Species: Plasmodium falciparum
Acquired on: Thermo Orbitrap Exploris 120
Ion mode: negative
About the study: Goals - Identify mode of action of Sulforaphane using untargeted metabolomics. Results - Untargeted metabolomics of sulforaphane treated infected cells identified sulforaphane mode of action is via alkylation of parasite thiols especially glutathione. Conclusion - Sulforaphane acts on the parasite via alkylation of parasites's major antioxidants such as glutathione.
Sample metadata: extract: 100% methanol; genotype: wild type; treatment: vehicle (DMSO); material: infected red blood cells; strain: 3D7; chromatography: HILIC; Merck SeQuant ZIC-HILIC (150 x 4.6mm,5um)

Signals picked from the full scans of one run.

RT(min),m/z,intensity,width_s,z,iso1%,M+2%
15.45,165.041,1.5e5,11,-,-,-
15.45,260.867,1.5e5,7,-,-,-
15.45,483.202,1.1e5,8,1,29,-
15.45,158.926,1.0e5,7,-,-,-
15.45,516.747,9.7e4,6,-,-,-
15.45,300.854,9.4e4,12,-,-,-
15.45,357.141,8.0e4,7,-,-,-
15.45,279.847,7.9e4,9,-,-,-
15.45,434.846,6.8e4,6,-,-,-
15.47,174.937,2.7e5,7,-,-,-
15.47,358.850,1.8e5,11,-,-,-
15.47,276.839,1.6e5,10,-,-,-
15.47,278.872,1.4e5,11,-,-,-
15.48,111.009,2.8e5,12,-,-,-
15.48,324.919,1.2e5,10,-,-,-
15.50,149.009,2.5e5,15,-,-,-
15.50,270.925,7.7e4,8,-,-,-
15.51,174.947,8.0e4,46,-,-,-
15.54,195.906,4.4e5,24,-,-,-
15.62,172.958,5.8e5,6,-,-,-
15.62,112.937,3.2e5,6,-,-,-
15.62,565.274,8.0e4,7,-,-,-
15.63,165.041,1.4e5,6,-,-,-
15.65,121.041,1.6e5,68,-,-,-
15.66,569.265,3.2e5,22,1,38,8
15.66,263.097,1.3e5,26,1,15,-
15.70,172.958,6.5e5,7,-,-,-
15.71,489.303,3.3e5,40,-,-,-
15.73,116.929,5.4e5,8,-,-,-
15.73,307.151,7.2e4,24,-,-,-
15.74,469.340,6.3e4,16,-,-,-
15.76,372.222,3.1e5,108,-,-,-
15.76,313.186,1.9e5,12,1,18,-
15.76,371.266,1.3e5,13,-,-,-
15.76,740.494,1.2e5,12,1,41,-
15.76,713.474,1.2e5,15,1,39,36
15.77,597.435,2.6e5,13,1,34,-
15.77,203.089,1.7e5,15,1,16,-
15.77,265.057,1.7e5,12,-,-,-
15.77,219.066,1.5e5,14,-,-,-
